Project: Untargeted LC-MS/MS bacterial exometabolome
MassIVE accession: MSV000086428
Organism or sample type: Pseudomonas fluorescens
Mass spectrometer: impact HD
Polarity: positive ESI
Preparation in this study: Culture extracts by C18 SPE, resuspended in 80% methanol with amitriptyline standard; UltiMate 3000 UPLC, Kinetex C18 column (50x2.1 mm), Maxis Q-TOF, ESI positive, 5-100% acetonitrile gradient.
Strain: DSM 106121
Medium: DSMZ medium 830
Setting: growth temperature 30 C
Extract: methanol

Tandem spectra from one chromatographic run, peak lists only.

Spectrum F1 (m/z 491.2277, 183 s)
70.0128 ... 20, 104.0091 ... 60, 116.0293 ... 42, 120.0404 ... 74, 181.0675 ... 22, 201.0787 ... 53, 217.1081 ... 100, 218.1118 ... 16, 229.0764 ... 41, 245.1065 ... 59, 246.1103 ... 11, 263.1187 ... 51, 328.1526 ... 13, 358.1459 ... 9, 360.1802 ... 21, 376.1579 ... 78, 377.1610 ... 19, 491.2270 ... 20

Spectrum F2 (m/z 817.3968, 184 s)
129.0634 ... 19, 213.0974 ... 52, 259.0718 ... 17, 353.1342 ... 14, 409.1982 ... 15, 468.2396 ... 15, 482.1826 ... 14, 508.2727 ... 30, 580.1622 ... 13, 581.3306 ... 17, 607.3460 ... 22, 629.2419 ... 59, 630.2454 ... 21, 680.3995 ... 18, 727.2230 ... 100, 728.2249 ... 28, 808.4989 ... 21, 817.4014 ... 13

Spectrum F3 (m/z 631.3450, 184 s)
70.0132 ... 14, 120.0399 ... 12, 127.0475 ... 32, 155.0473 ... 66, 183.1193 ... 98, 211.1184 ... 68, 217.1070 ... 12, 229.0728 ... 9, 233.1248 ... 13, 245.1061 ... 12, 284.1203 ... 22, 302.1329 ... 11, 312.1772 ... 11, 330.1878 ... 100, 331.1909 ... 17, 371.1971 ... 12, 399.1926 ... 20, 631.3442 ... 17

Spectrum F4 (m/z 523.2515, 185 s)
70.0130 ... 25, 116.0294 ... 34, 120.0401 ... 52, 136.0382 ... 88, 137.0416 ... 9, 217.1081 ... 100, 218.1116 ... 14, 233.1051 ... 77, 234.1082 ... 12, 245.1066 ... 59, 246.1090 ... 12, 261.1028 ... 79, 262.1064 ... 14, 263.1187 ... 52, 264.1229 ... 8, 360.1800 ... 21, 408.1826 ... 19, 523.2510 ... 19

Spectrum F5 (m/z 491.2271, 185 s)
70.0129 ... 26, 104.0091 ... 61, 116.0291 ... 44, 120.0402 ... 75, 136.0384 ... 22, 181.0673 ... 21, 201.0783 ... 49, 217.1082 ... 100, 218.1109 ... 18, 229.0768 ... 45, 229.1308 ... 56, 245.1061 ... 64, 263.1186 ... 54, 328.1510 ... 14, 360.1801 ... 22, 376.1583 ... 79, 377.1606 ... 19, 491.2259 ... 13

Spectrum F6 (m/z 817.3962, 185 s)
129.0635 ... 21, 213.0973 ... 60, 228.1465 ... 13, 244.1079 ... 25, 259.0710 ... 19, 409.1981 ... 19, 468.2421 ... 14, 482.1827 ... 17, 508.2719 ... 32, 580.1648 ... 14, 581.3276 ... 18, 607.3469 ... 23, 629.2419 ... 62, 630.2430 ... 16, 680.3996 ... 22, 727.2226 ... 100, 728.2251 ... 32, 808.4984 ... 23

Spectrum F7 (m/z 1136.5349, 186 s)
284.1037 ... 35, 344.1674 ... 15, 397.1993 ... 45, 496.2724 ... 37, 497.2702 ... 14, 523.2504 ... 13, 610.3195 ... 23, 625.3263 ... 13, 659.3442 ... 33, 660.3414 ... 12, 709.3894 ... 27, 825.4424 ... 62, 826.4512 ... 22, 923.4196 ... 100, 924.4227 ... 42, 1038.5640 ... 20, 1039.5659 ... 14, 1136.5350 ... 83

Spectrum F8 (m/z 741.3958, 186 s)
70.0133 ... 13, 120.0398 ... 15, 155.0466 ... 21, 183.1184 ... 17, 186.0934 ... 15, 211.1188 ... 17, 229.1304 ... 13, 230.0898 ... 69, 244.1081 ... 20, 245.1057 ... 16, 252.1129 ... 14, 337.2086 ... 39, 365.2057 ... 42, 484.2863 ... 39, 485.2928 ... 13, 512.2836 ... 43, 513.2850 ... 20, 741.3982 ... 100

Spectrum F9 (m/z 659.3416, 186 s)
70.0131 ... 9, 120.0402 ... 14, 141.0658 ... 25, 169.0654 ... 37, 199.0803 ... 20, 217.1085 ... 8, 227.0783 ... 39, 229.0941 ... 16, 245.1045 ... 8, 247.1070 ... 8, 298.1377 ... 7, 316.1499 ... 10, 326.1568 ... 6, 344.1686 ... 100, 345.1716 ... 17, 491.2461 ... 13, 588.3010 ... 5, 659.3409 ... 30

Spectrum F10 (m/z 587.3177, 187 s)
70.0127 ... 11, 120.0404 ... 11, 127.0478 ... 26, 155.0474 ... 60, 183.1195 ... 63, 184.1226 ... 8, 189.0945 ... 10, 211.1184 ... 39, 212.1213 ... 6, 217.1100 ... 7, 245.1073 ... 10, 263.1282 ... 9, 284.1205 ... 16, 286.1585 ... 100, 287.1608 ... 19, 302.1345 ... 12, 399.1914 ... 10, 587.3193 ... 7

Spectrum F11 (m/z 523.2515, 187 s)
70.0130 ... 26, 116.0291 ... 39, 120.0402 ... 55, 129.0631 ... 9, 136.0382 ... 92, 137.0414 ... 10, 217.1082 ... 100, 218.1107 ... 15, 233.1048 ... 61, 234.1066 ... 11, 245.1058 ... 54, 261.1034 ... 65, 262.1060 ... 9, 263.1191 ... 46, 264.1215 ... 8, 360.1802 ... 19, 408.1833 ... 19, 523.2527 ... 17

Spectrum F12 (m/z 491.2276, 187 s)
70.0134 ... 35, 104.0089 ... 62, 116.0295 ... 43, 120.0407 ... 84, 136.0385 ... 23, 181.0659 ... 24, 201.0784 ... 49, 217.1081 ... 100, 218.1110 ... 14, 229.0765 ... 46, 229.1316 ... 63, 245.1061 ... 53, 246.1094 ... 14, 263.1200 ... 53, 360.1783 ... 27, 376.1583 ... 74, 377.1628 ... 20, 491.2274 ... 15

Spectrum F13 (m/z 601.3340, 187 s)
70.0129 ... 13, 86.0482 ... 9, 120.0408 ... 10, 127.0482 ... 35, 155.0473 ... 62, 183.1193 ... 87, 184.1232 ... 13, 203.1117 ... 15, 211.1176 ... 65, 217.1098 ... 11, 245.1054 ... 12, 263.1187 ... 17, 284.1219 ... 21, 300.1751 ... 100, 301.1786 ... 21, 302.1328 ... 12, 399.1959 ... 10, 601.3363 ... 11

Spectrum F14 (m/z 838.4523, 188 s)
155.0478 ... 9, 213.0998 ... 8, 217.1085 ... 15, 229.0741 ... 10, 229.1324 ... 12, 230.0889 ... 29, 244.1056 ... 9, 245.1083 ... 8, 252.1127 ... 10, 337.2097 ... 37, 344.1675 ... 8, 365.2075 ... 42, 366.2081 ... 10, 577.2958 ... 9, 594.3246 ... 69, 595.3257 ... 21, 609.3391 ... 17, 838.4531 ... 100

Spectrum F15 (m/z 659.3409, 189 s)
70.0131 ... 10, 120.0405 ... 19, 141.0658 ... 21, 169.0658 ... 31, 183.1188 ... 10, 199.0811 ... 14, 211.1193 ... 10, 217.1079 ... 13, 227.0790 ... 40, 229.0949 ... 15, 229.1292 ... 10, 244.1070 ... 10, 245.1065 ... 15, 316.1516 ... 9, 344.1676 ... 100, 345.1718 ... 18, 491.2432 ... 12, 659.3423 ... 35

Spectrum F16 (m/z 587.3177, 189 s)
70.0133 ... 19, 86.0486 ... 15, 120.0405 ... 19, 127.0477 ... 32, 155.0474 ... 62, 183.1193 ... 77, 189.0935 ... 12, 211.1183 ... 51, 213.0604 ... 16, 229.1300 ... 15, 244.1071 ... 23, 245.1080 ... 14, 263.1278 ... 14, 284.1215 ... 19, 286.1582 ... 100, 287.1604 ... 17, 302.1329 ... 15, 399.1937 ... 11

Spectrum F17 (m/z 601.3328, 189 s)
70.0132 ... 14, 86.0485 ... 19, 116.0285 ... 14, 120.0402 ... 16, 127.0475 ... 37, 155.0475 ... 59, 166.0297 ... 17, 183.1196 ... 78, 203.1120 ... 15, 211.1176 ... 63, 212.1204 ... 13, 217.1064 ... 16, 229.1304 ... 19, 263.1181 ... 24, 284.1192 ... 24, 300.1755 ... 100, 301.1784 ... 19, 326.1924 ... 14

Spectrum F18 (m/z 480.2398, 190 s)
70.0131 ... 10, 83.9956 ... 6, 84.0325 ... 8, 102.0109 ... 17, 109.0332 ... 100, 110.0347 ... 10, 116.0294 ... 29, 153.1042 ... 35, 181.1036 ... 42, 208.1180 ... 85, 209.1027 ... 53, 210.1055 ... 6, 213.0974 ... 6, 227.0787 ... 43, 236.1161 ... 25, 310.1595 ... 11, 338.1572 ... 37, 339.1616 ... 8

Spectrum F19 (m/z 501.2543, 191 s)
70.0130 ... 16, 120.0403 ... 7, 133.0228 ... 8, 136.0380 ... 8, 155.0473 ... 18, 183.1194 ... 13, 213.0608 ... 21, 217.1087 ... 7, 230.0898 ... 100, 231.0933 ... 11, 233.1046 ... 11, 240.1478 ... 6, 245.1062 ... 8, 252.1131 ... 8, 261.1028 ... 12, 337.2097 ... 25, 365.2065 ... 13, 408.1835 ... 6

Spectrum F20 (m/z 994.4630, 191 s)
229.1310 ... 70, 230.0894 ... 25, 233.1048 ... 31, 261.1026 ... 67, 337.2091 ... 30, 359.1069 ... 27, 365.2074 ... 36, 376.1759 ... 100, 377.1783 ... 23, 427.2459 ... 31, 506.1841 ... 30, 530.2953 ... 45, 591.2773 ... 25, 594.3234 ... 66, 619.2734 ... 72, 620.2746 ... 22, 772.4064 ... 28, 994.4627 ... 37

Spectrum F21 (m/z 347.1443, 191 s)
70.0129 ... 7, 91.0073 ... 20, 119.0080 ... 19, 120.0398 ... 13, 136.0384 ... 100, 137.0423 ... 12, 147.0080 ... 9, 158.0639 ... 5, 227.0800 ... 6, 271.1081 ... 4, 272.1135 ... 19, 276.0995 ... 6, 300.1240 ... 4, 301.1273 ... 12, 310.1343 ... 24, 319.1388 ... 12, 323.1242 ... 6, 324.1316 ... 6

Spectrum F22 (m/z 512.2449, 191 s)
70.0131 ... 25, 120.0403 ... 24, 136.0380 ... 100, 137.0415 ... 15, 155.0470 ... 12, 213.0631 ... 15, 217.1082 ... 61, 218.1120 ... 13, 229.1308 ... 18, 230.0896 ... 96, 233.1047 ... 28, 245.1064 ... 26, 261.1024 ... 30, 284.1212 ... 21, 337.2101 ... 19, 365.2035 ... 13, 430.7104 ... 17, 512.2462 ... 12

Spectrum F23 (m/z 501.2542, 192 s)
70.0131 ... 17, 120.0399 ... 6, 133.0232 ... 8, 136.0386 ... 8, 155.0475 ... 18, 183.1192 ... 14, 213.0611 ... 19, 217.1085 ... 7, 230.0900 ... 100, 231.0922 ... 11, 233.1050 ... 11, 245.1066 ... 8, 252.1128 ... 11, 261.1027 ... 13, 301.1741 ... 6, 337.2099 ... 24, 365.2065 ... 12, 408.1819 ... 7

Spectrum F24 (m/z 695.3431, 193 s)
120.0405 ... 25, 199.0804 ... 12, 217.1080 ... 34, 223.0831 ... 15, 227.0788 ... 68, 245.1062 ... 43, 247.1221 ... 10, 326.1562 ... 59, 374.1596 ... 100, 375.1635 ... 24, 445.2370 ... 36, 446.2403 ... 10, 473.2338 ... 60, 474.2377 ... 18, 548.2703 ... 21, 592.3121 ... 9, 620.3066 ... 12, 695.3433 ... 73

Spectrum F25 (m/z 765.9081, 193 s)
127.0479 ... 6, 155.0474 ... 15, 229.1307 ... 100, 230.0893 ... 8, 230.1340 ... 12, 261.1029 ... 4, 284.1196 ... 4, 302.1326 ... 11, 337.2085 ... 8, 358.1590 ... 5, 365.2043 ... 8, 376.2114 ... 7, 399.1922 ... 5, 530.2943 ... 47, 531.2968 ... 17, 532.2994 ... 5, 594.3236 ... 14, 595.3246 ... 6

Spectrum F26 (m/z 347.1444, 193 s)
70.0138 ... 12, 91.0073 ... 20, 110.0290 ... 43, 119.0086 ... 24, 120.0403 ... 19, 136.0382 ... 100, 137.0414 ... 12, 147.0086 ... 10, 178.1037 ... 12, 223.1315 ... 42, 229.1310 ... 13, 251.1282 ... 34, 271.1094 ... 9, 272.1128 ... 16, 276.1016 ... 9, 301.1275 ... 12, 310.1336 ... 27, 319.1385 ... 11

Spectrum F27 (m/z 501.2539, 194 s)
70.0129 ... 22, 120.0396 ... 8, 133.0223 ... 10, 136.0377 ... 9, 155.0478 ... 22, 183.1192 ... 16, 213.0620 ... 18, 217.1091 ... 8, 230.0901 ... 100, 231.0912 ... 14, 233.1045 ... 12, 245.1061 ... 11, 252.1122 ... 10, 261.1029 ... 13, 263.1185 ... 8, 301.1737 ... 8, 337.2089 ... 25, 365.2064 ... 15

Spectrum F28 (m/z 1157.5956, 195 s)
212.0764 ... 12, 229.1306 ... 33, 230.1346 ... 5, 440.2434 ... 52, 441.2466 ... 11, 534.2167 ... 10, 553.3298 ... 6, 587.2469 ... 5, 605.2557 ... 16, 690.3506 ... 17, 691.3515 ... 6, 700.3309 ... 8, 718.3444 ... 65, 719.3448 ... 24, 720.3494 ... 6, 929.4478 ... 11, 930.4524 ... 5, 1157.5961 ... 100

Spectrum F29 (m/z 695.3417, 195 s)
70.0131 ... 18, 120.0406 ... 23, 199.0799 ... 18, 217.0573 ... 43, 217.1079 ... 33, 227.0785 ... 68, 229.1309 ... 100, 244.1070 ... 57, 245.1062 ... 45, 326.1560 ... 54, 374.1599 ... 92, 375.1640 ... 22, 440.2435 ... 19, 445.2387 ... 28, 473.2342 ... 51, 474.2377 ... 17, 548.2703 ... 22, 695.3427 ... 68

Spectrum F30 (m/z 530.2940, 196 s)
70.0129 ... 11, 120.0402 ... 8, 127.0475 ... 37, 128.0504 ... 2, 155.0473 ... 52, 156.0507 ... 5, 183.1194 ... 3, 217.1083 ... 3, 229.1308 ... 100, 230.1340 ... 14, 245.1067 ... 2, 274.1352 ... 3, 284.1211 ... 7, 285.1227 ... 2, 302.1330 ... 5, 376.2121 ... 3, 399.1922 ... 2, 530.2927 ... 2

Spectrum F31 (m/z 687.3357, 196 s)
70.0130 ... 6, 167.0493 ... 5, 183.1196 ... 4, 185.0631 ... 3, 189.0573 ... 5, 212.0772 ... 18, 217.0566 ... 18, 229.1310 ... 100, 230.1340 ... 15, 288.1010 ... 10, 309.1299 ... 5, 343.1839 ... 5, 440.2428 ... 23, 441.2474 ... 5, 534.2167 ... 15, 535.2181 ... 4, 619.2798 ... 4, 647.3070 ... 7

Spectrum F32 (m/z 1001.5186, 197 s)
229.1311 ... 5, 230.0891 ... 11, 244.1058 ... 3, 245.1069 ... 3, 261.1017 ... 3, 337.2085 ... 12, 365.2066 ... 17, 366.2081 ... 5, 440.2440 ... 6, 594.3247 ... 31, 595.3228 ... 16, 741.3967 ... 5, 744.4166 ... 5, 772.4062 ... 16, 773.4099 ... 7, 984.5031 ... 3, 985.5010 ... 3, 1001.5187 ... 100

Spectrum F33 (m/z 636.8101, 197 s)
70.0133 ... 11, 120.0403 ... 12, 212.0770 ... 14, 217.1086 ... 24, 227.0784 ... 39, 229.1305 ... 100, 230.1341 ... 15, 245.1063 ... 27, 257.1085 ... 12, 326.1558 ... 27, 374.1595 ... 54, 375.1646 ... 12, 427.2471 ... 22, 440.2432 ... 19, 445.2377 ... 17, 473.2331 ... 26, 491.2447 ... 27, 534.2173 ... 24

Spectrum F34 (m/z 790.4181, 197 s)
120.0403 ... 9, 136.0385 ... 7, 155.0470 ... 10, 217.1086 ... 6, 229.1308 ... 52, 230.1335 ... 6, 233.1047 ... 16, 245.1066 ... 8, 261.1029 ... 23, 286.1585 ... 26, 383.2182 ... 100, 384.2221 ... 22, 408.1821 ... 10, 505.2415 ... 6, 530.2945 ... 16, 562.2660 ... 6, 627.3527 ... 6, 790.4192 ... 97

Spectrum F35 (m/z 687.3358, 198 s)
70.0130 ... 6, 86.0490 ... 4, 167.0489 ... 4, 183.1208 ... 5, 189.0566 ... 5, 212.0762 ... 14, 217.0566 ... 15, 229.1310 ... 100, 230.1347 ... 13, 251.1284 ... 5, 288.0999 ... 9, 309.1316 ... 5, 343.1870 ... 5, 439.2838 ... 6, 440.2419 ... 21, 534.2148 ... 15, 647.3032 ... 6, 685.3743 ... 6

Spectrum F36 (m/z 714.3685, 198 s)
70.0131 ... 3, 130.0121 ... 2, 147.0409 ... 15, 183.1183 ... 2, 211.1186 ... 2, 227.0794 ... 7, 229.1306 ... 6, 244.1069 ... 100, 245.1095 ... 13, 261.1027 ... 3, 282.0908 ... 2, 312.1749 ... 2, 337.2108 ... 4, 357.2024 ... 2, 360.1806 ... 2, 365.2076 ... 4, 413.1954 ... 2, 656.3259 ... 4

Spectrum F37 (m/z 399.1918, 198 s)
70.0128 ... 11, 82.0166 ... 4, 109.0336 ... 100, 110.0356 ... 11, 120.0400 ... 8, 121.0431 ... 4, 136.0375 ... 11, 137.0428 ... 3, 144.0092 ... 6, 206.0996 ... 4, 217.1075 ... 4, 218.1113 ... 5, 229.1305 ... 3, 245.1061 ... 6, 263.1161 ... 3, 275.1200 ... 26, 276.1220 ... 4, 372.1820 ... 5

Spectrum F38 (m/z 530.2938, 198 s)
70.0133 ... 13, 86.0477 ... 9, 110.0299 ... 5, 116.0289 ... 9, 120.0398 ... 11, 127.0479 ... 38, 136.0385 ... 5, 155.0473 ... 51, 156.0517 ... 4, 183.1204 ... 5, 217.1087 ... 6, 229.1313 ... 100, 230.1345 ... 18, 245.1074 ... 3, 274.1377 ... 5, 284.1196 ... 8, 376.2170 ... 4, 414.6795 ... 4

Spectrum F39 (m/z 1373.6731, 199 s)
212.0766 ... 14, 229.1326 ... 36, 360.1808 ... 34, 383.2184 ... 16, 440.2430 ... 89, 441.2505 ... 15, 496.3098 ... 14, 553.3351 ... 13, 790.4215 ... 57, 791.4228 ... 23, 821.3332 ... 17, 855.5061 ... 17, 916.4122 ... 14, 917.4100 ... 14, 934.4251 ... 100, 935.4286 ... 41, 936.4361 ... 14, 1373.6769 ... 59

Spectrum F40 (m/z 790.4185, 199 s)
120.0406 ... 8, 136.0384 ... 7, 155.0473 ... 9, 229.1309 ... 49, 230.1340 ... 6, 233.1050 ... 16, 245.1064 ... 8, 261.1031 ... 20, 286.1580 ... 24, 383.2183 ... 100, 384.2214 ... 22, 408.1829 ... 10, 505.2407 ... 6, 530.2941 ... 16, 531.2974 ... 5, 562.2635 ... 6, 627.3500 ... 7, 790.4190 ... 97

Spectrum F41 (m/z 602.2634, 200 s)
70.0133 ... 17, 116.0293 ... 21, 120.0393 ... 6, 167.0492 ... 14, 215.0599 ... 5, 217.1084 ... 100, 218.1113 ... 16, 229.1305 ... 4, 243.0582 ... 8, 245.1064 ... 36, 246.1090 ... 6, 257.0730 ... 7, 263.1182 ... 16, 340.1197 ... 38, 341.1238 ... 8, 360.1798 ... 18, 361.1821 ... 4, 459.2002 ... 9

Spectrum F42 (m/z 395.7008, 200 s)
70.0138 ... 49, 109.0339 ... 53, 110.0285 ... 15, 120.0394 ... 50, 127.0479 ... 23, 136.0379 ... 100, 155.0484 ... 35, 217.1083 ... 95, 229.1300 ... 69, 230.1333 ... 16, 233.1047 ... 44, 245.1061 ... 83, 246.1125 ... 15, 261.1046 ... 55, 275.1194 ... 17, 286.1568 ... 16, 290.1331 ... 20, 318.1289 ... 23

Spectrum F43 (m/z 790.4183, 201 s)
120.0403 ... 9, 136.0384 ... 8, 155.0472 ... 10, 217.1078 ... 6, 229.1309 ... 51, 230.1339 ... 6, 233.1048 ... 15, 245.1061 ... 8, 261.1026 ... 22, 286.1580 ... 26, 383.2181 ... 100, 384.2213 ... 22, 408.1820 ... 10, 505.2390 ... 6, 530.2943 ... 16, 562.2644 ... 6, 627.3507 ... 8, 790.4186 ... 90

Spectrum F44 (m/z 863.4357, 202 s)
141.0658 ... 9, 169.0653 ... 20, 227.0788 ... 36, 229.1310 ... 18, 316.1498 ... 13, 326.1560 ... 45, 360.1804 ... 11, 374.1601 ... 9, 473.2353 ... 14, 542.2578 ... 14, 548.2696 ... 60, 549.2726 ... 23, 613.3340 ... 10, 641.3324 ... 23, 642.3358 ... 11, 695.3415 ... 11, 788.4056 ... 8, 863.4360 ... 100

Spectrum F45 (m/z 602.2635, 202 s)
70.0133 ... 16, 86.0481 ... 4, 116.0292 ... 27, 120.0407 ... 6, 167.0489 ... 16, 215.0597 ... 6, 217.1081 ... 100, 218.1122 ... 15, 229.1311 ... 7, 243.0567 ... 7, 245.1069 ... 35, 246.1074 ... 7, 257.0755 ... 6, 263.1181 ... 15, 340.1200 ... 32, 341.1219 ... 7, 360.1804 ... 18, 459.1985 ... 9

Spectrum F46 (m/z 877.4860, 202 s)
211.1180 ... 3, 229.1305 ... 4, 275.1304 ... 3, 326.1929 ... 2, 360.1798 ... 3, 408.1791 ... 3, 521.2679 ... 3, 549.2645 ... 6, 550.2681 ... 3, 600.3524 ... 3, 730.4133 ... 2, 759.4066 ... 3, 833.4622 ... 16, 834.4614 ... 7, 835.4637 ... 3, 874.4750 ... 5, 875.4761 ... 3, 877.4866 ... 100

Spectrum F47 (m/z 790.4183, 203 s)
120.0404 ... 9, 136.0383 ... 8, 155.0469 ... 10, 217.1075 ... 6, 229.1308 ... 52, 230.1340 ... 6, 233.1051 ... 15, 245.1062 ... 8, 261.1024 ... 22, 286.1580 ... 26, 383.2182 ... 100, 384.2214 ... 22, 408.1816 ... 9, 505.2382 ... 6, 530.2930 ... 16, 562.2629 ... 6, 627.3495 ... 8, 790.4187 ... 82

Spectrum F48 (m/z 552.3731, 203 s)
70.0129 ... 8, 86.0483 ... 6, 126.0152 ... 2, 183.1193 ... 34, 184.1231 ... 4, 211.1180 ... 52, 212.1215 ... 6, 229.1307 ... 100, 230.1337 ... 14, 255.1493 ... 1, 306.2016 ... 4, 324.2129 ... 11, 325.2166 ... 2, 342.2260 ... 5, 343.2281 ... 1, 421.2733 ... 2, 439.2847 ... 5, 552.3727 ... 12

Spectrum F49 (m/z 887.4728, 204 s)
155.0474 ... 6, 183.1196 ... 9, 211.1169 ... 6, 229.1307 ... 6, 245.1059 ... 5, 252.1123 ... 7, 261.1035 ... 7, 337.2090 ... 25, 338.2124 ... 6, 365.2068 ... 38, 366.2095 ... 7, 383.2165 ... 8, 480.2770 ... 53, 481.2787 ... 13, 627.3483 ... 11, 772.4088 ... 15, 773.4122 ... 5, 887.4731 ... 100

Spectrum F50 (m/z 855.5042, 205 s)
197.1002 ... 6, 199.0793 ... 4, 263.1188 ... 14, 296.1801 ... 7, 298.1586 ... 18, 360.1795 ... 100, 361.1830 ... 21, 369.2387 ... 6, 395.2540 ... 4, 397.2349 ... 37, 398.2379 ... 8, 459.2543 ... 5, 468.3116 ... 7, 478.2971 ... 4, 496.3086 ... 39, 497.3116 ... 11, 593.3648 ... 3, 855.5039 ... 15

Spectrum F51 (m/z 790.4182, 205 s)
120.0404 ... 9, 136.0380 ... 7, 155.0479 ... 11, 217.1086 ... 8, 229.1304 ... 57, 233.1056 ... 18, 244.1071 ... 7, 245.1055 ... 11, 261.1037 ... 24, 286.1578 ... 28, 337.2086 ... 6, 383.2178 ... 100, 384.2211 ... 26, 408.1822 ... 10, 505.2410 ... 6, 530.2947 ... 16, 562.2665 ... 7, 790.4183 ... 85

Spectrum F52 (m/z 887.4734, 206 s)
155.0479 ... 8, 211.1172 ... 10, 229.1312 ... 16, 233.1054 ... 8, 245.1041 ... 8, 261.1015 ... 10, 337.2106 ... 38, 365.2051 ... 42, 366.2105 ... 11, 383.2184 ... 31, 480.2747 ... 55, 481.2804 ... 14, 482.2898 ... 9, 627.3524 ... 16, 628.3531 ... 8, 772.4078 ... 12, 773.4116 ... 8, 887.4727 ... 100

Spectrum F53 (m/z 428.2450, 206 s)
70.0128 ... 35, 72.0279 ... 16, 110.0286 ... 13, 120.0391 ... 16, 169.1008 ... 22, 171.0817 ... 24, 171.1154 ... 14, 197.1004 ... 47, 199.0796 ... 37, 263.1198 ... 62, 280.1523 ... 15, 296.0866 ... 32, 296.1805 ... 41, 298.1581 ... 100, 360.1757 ... 22, 369.2339 ... 20, 397.2346 ... 82, 398.2346 ... 22

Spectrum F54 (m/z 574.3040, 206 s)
70.0124 ... 13, 86.0480 ... 9, 110.0291 ... 27, 116.0290 ... 68, 183.1209 ... 14, 187.0786 ... 100, 188.0823 ... 12, 197.0643 ... 10, 211.1214 ... 11, 215.0751 ... 20, 217.1060 ... 11, 229.1304 ... 39, 230.0902 ... 21, 251.1273 ... 20, 344.1302 ... 12, 372.1221 ... 17, 461.2655 ... 17, 495.2187 ... 9

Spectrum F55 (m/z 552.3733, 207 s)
70.0130 ... 11, 86.0484 ... 6, 98.0150 ... 2, 126.0165 ... 2, 183.1195 ... 34, 184.1224 ... 5, 211.1183 ... 51, 212.1220 ... 7, 229.1310 ... 100, 230.1337 ... 13, 306.2006 ... 4, 307.2058 ... 1, 324.2143 ... 10, 325.2163 ... 2, 342.2247 ... 6, 421.2743 ... 3, 439.2834 ... 4, 552.3747 ... 10

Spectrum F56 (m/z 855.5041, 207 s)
197.1001 ... 7, 229.1298 ... 5, 263.1180 ... 15, 296.1790 ... 7, 298.1597 ... 18, 360.1791 ... 100, 361.1834 ... 25, 362.1848 ... 4, 369.2393 ... 5, 395.2557 ... 5, 397.2348 ... 38, 398.2404 ... 9, 459.2541 ... 6, 468.3089 ... 7, 496.3084 ... 38, 497.3109 ... 9, 852.5201 ... 5, 855.5024 ... 18

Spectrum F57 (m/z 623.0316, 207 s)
229.1302 ... 8, 289.9251 ... 4, 331.9390 ... 7, 351.9455 ... 5, 353.9417 ... 5, 393.9614 ... 15, 395.9526 ... 4, 413.9670 ... 10, 415.9619 ... 10, 455.9800 ... 14, 457.9746 ... 5, 475.9877 ... 16, 477.9826 ... 33, 540.0028 ... 81, 541.0059 ... 8, 558.0153 ... 29, 559.0173 ... 4, 623.0322 ... 100

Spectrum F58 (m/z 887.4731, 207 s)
183.1193 ... 13, 211.1195 ... 14, 217.1090 ... 17, 229.1327 ... 30, 230.0895 ... 13, 244.1074 ... 15, 245.1048 ... 16, 261.1023 ... 16, 337.2079 ... 38, 360.1795 ... 21, 365.2050 ... 44, 383.2192 ... 66, 480.2789 ... 56, 481.2795 ... 17, 482.2906 ... 22, 627.3503 ... 29, 772.4088 ... 21, 887.4742 ... 100

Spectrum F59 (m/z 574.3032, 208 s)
70.0133 ... 24, 86.0492 ... 23, 110.0295 ... 28, 116.0288 ... 70, 120.0413 ... 21, 136.0397 ... 20, 183.1205 ... 22, 187.0784 ... 100, 211.1177 ... 21, 215.0751 ... 30, 217.1089 ... 21, 229.1304 ... 81, 230.0899 ... 48, 250.1313 ... 24, 251.1286 ... 34, 365.2046 ... 21, 372.1236 ... 23, 461.2718 ... 25

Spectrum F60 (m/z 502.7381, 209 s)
120.0400 ... 43, 323.1521 ... 7, 358.6563 ... 11, 371.6653 ... 8, 380.6709 ... 10, 396.6937 ... 14, 397.1936 ... 7, 407.1859 ... 43, 407.6881 ... 17, 420.1955 ... 16, 429.2007 ... 74, 429.7022 ... 35, 430.2021 ... 11, 474.1971 ... 8, 480.7244 ... 21, 481.2267 ... 14, 493.7334 ... 9, 502.7390 ... 100

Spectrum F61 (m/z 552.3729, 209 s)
70.0135 ... 10, 86.0485 ... 9, 126.0150 ... 4, 129.0651 ... 2, 144.0081 ... 3, 183.1194 ... 39, 184.1264 ... 3, 211.1176 ... 51, 212.1218 ... 6, 229.1310 ... 100, 230.1344 ... 10, 244.1089 ... 3, 306.2012 ... 3, 324.2136 ... 9, 325.2162 ... 2, 342.2250 ... 5, 439.2850 ... 4, 552.3716 ... 9

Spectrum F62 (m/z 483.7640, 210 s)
70.0134 ... 24, 140.0338 ... 17, 169.1023 ... 52, 185.0625 ... 19, 197.1002 ... 49, 263.1190 ... 100, 264.1199 ... 14, 296.1794 ... 65, 297.1837 ... 11, 310.1234 ... 23, 360.1797 ... 89, 361.1836 ... 25, 367.2586 ... 12, 381.2003 ... 25, 393.2384 ... 15, 395.2567 ... 60, 396.2592 ... 18, 409.1990 ... 38

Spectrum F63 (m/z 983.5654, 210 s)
263.1188 ... 7, 360.1794 ... 100, 361.1827 ... 21, 362.1858 ... 3, 381.2015 ... 3, 409.1992 ... 9, 410.2011 ... 2, 459.2546 ... 4, 460.2554 ... 1, 480.2762 ... 3, 481.2789 ... 1, 508.2726 ... 19, 509.2748 ... 5, 607.3450 ... 12, 608.3484 ... 4, 960.4586 ... 10, 961.4624 ... 5, 962.4634 ... 1

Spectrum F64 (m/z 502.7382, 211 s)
70.0130 ... 10, 120.0404 ... 62, 323.1525 ... 11, 358.6572 ... 14, 371.6663 ... 10, 380.6705 ... 10, 384.1810 ... 7, 396.6935 ... 18, 407.1864 ... 50, 407.6871 ... 25, 420.1942 ... 19, 420.6983 ... 9, 429.2010 ... 86, 429.7021 ... 45, 430.2030 ... 12, 480.7241 ... 24, 481.2254 ... 14, 502.7388 ... 100

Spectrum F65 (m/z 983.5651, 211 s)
263.1193 ... 6, 360.1797 ... 100, 361.1826 ... 21, 362.1858 ... 3, 381.2017 ... 3, 409.1995 ... 9, 410.2017 ... 2, 459.2539 ... 4, 480.2775 ... 3, 508.2726 ... 19, 509.2751 ... 5, 607.3432 ... 12, 608.3463 ... 4, 609.3524 ... 1, 841.4509 ... 1, 960.4590 ... 7, 961.4640 ... 4, 962.4623 ... 1

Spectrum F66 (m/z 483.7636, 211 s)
70.0130 ... 31, 140.0339 ... 19, 169.1023 ... 41, 197.1000 ... 43, 263.1191 ... 100, 264.1238 ... 17, 292.1111 ... 12, 296.1798 ... 50, 297.1814 ... 11, 310.1255 ... 24, 360.1796 ... 71, 361.1822 ... 13, 367.2614 ... 11, 381.2034 ... 23, 393.2421 ... 16, 395.2547 ... 46, 396.2589 ... 17, 409.1978 ... 33

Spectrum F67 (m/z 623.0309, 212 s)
289.9247 ... 5, 291.9196 ... 4, 331.9408 ... 6, 351.9475 ... 7, 353.9425 ... 5, 373.9519 ... 4, 393.9602 ... 18, 413.9666 ... 11, 415.9622 ... 12, 455.9802 ... 14, 457.9786 ... 5, 475.9867 ... 16, 477.9823 ... 33, 540.0034 ... 90, 541.0067 ... 9, 558.0144 ... 31, 623.0318 ... 100

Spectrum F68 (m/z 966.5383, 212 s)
169.1017 ... 2, 197.1009 ... 2, 263.1185 ... 11, 264.1210 ... 2, 310.1231 ... 2, 360.1796 ... 100, 361.1825 ... 22, 362.1853 ... 3, 381.2031 ... 5, 409.1989 ... 16, 410.2027 ... 3, 459.2536 ... 4, 480.2762 ... 5, 481.2800 ... 2, 508.2727 ... 23, 509.2766 ... 6, 607.3454 ... 10, 608.3491 ... 3

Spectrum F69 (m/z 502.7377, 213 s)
120.0402 ... 51, 287.1212 ... 9, 323.1534 ... 11, 349.6512 ... 9, 358.6564 ... 18, 371.6668 ... 10, 380.6713 ... 9, 396.6927 ... 17, 397.1949 ... 11, 407.1862 ... 52, 407.6881 ... 21, 420.1927 ... 20, 429.2001 ... 77, 429.7025 ... 43, 430.2032 ... 13, 480.7260 ... 24, 481.2278 ... 12, 502.7383 ... 100

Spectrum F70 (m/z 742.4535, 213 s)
127.0474 ... 19, 155.0475 ... 53, 183.1193 ... 58, 211.1183 ... 84, 231.1468 ... 28, 284.1203 ... 21, 302.1332 ... 23, 324.2135 ... 40, 371.1962 ... 13, 399.1929 ... 35, 441.3000 ... 100, 442.3028 ... 32, 484.2878 ... 24, 512.2820 ... 31, 597.3748 ... 16, 625.3711 ... 34, 626.3752 ... 12, 742.4531 ... 49

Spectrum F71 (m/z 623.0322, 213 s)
289.9253 ... 5, 331.9387 ... 10, 351.9468 ... 6, 353.9423 ... 5, 393.9601 ... 19, 413.9675 ... 11, 415.9623 ... 10, 455.9803 ... 15, 457.9769 ... 7, 475.9876 ... 17, 477.9839 ... 34, 540.0037 ... 89, 541.0050 ... 10, 558.0143 ... 33, 623.0325 ... 100

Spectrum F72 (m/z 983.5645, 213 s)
229.1327 ... 5, 244.1087 ... 3, 263.1187 ... 4, 264.1202 ... 2, 360.1793 ... 100, 361.1836 ... 26, 362.1859 ... 3, 381.2018 ... 3, 409.1999 ... 9, 459.2536 ... 4, 473.2660 ... 2, 480.2742 ... 5, 508.2722 ... 19, 509.2732 ... 7, 579.3447 ... 2, 607.3444 ... 12, 608.3455 ... 4, 960.4605 ... 3

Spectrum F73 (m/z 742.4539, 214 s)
127.0481 ... 23, 155.0477 ... 69, 183.1198 ... 75, 211.1181 ... 100, 231.1466 ... 34, 245.1052 ... 17, 284.1207 ... 26, 302.1335 ... 30, 324.2131 ... 48, 371.1962 ... 16, 399.1930 ... 37, 441.2999 ... 97, 442.3021 ... 27, 484.2856 ... 29, 512.2838 ... 39, 597.3750 ... 22, 625.3727 ... 28, 742.4532 ... 43

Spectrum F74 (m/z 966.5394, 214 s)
169.0997 ... 2, 197.1036 ... 2, 229.1297 ... 2, 263.1190 ... 12, 264.1203 ... 2, 296.1768 ... 2, 360.1800 ... 100, 361.1824 ... 22, 362.1863 ... 3, 381.2029 ... 5, 409.1983 ... 14, 410.2040 ... 3, 459.2534 ... 4, 480.2770 ... 5, 508.2726 ... 21, 509.2760 ... 6, 607.3433 ... 10, 608.3510 ... 4
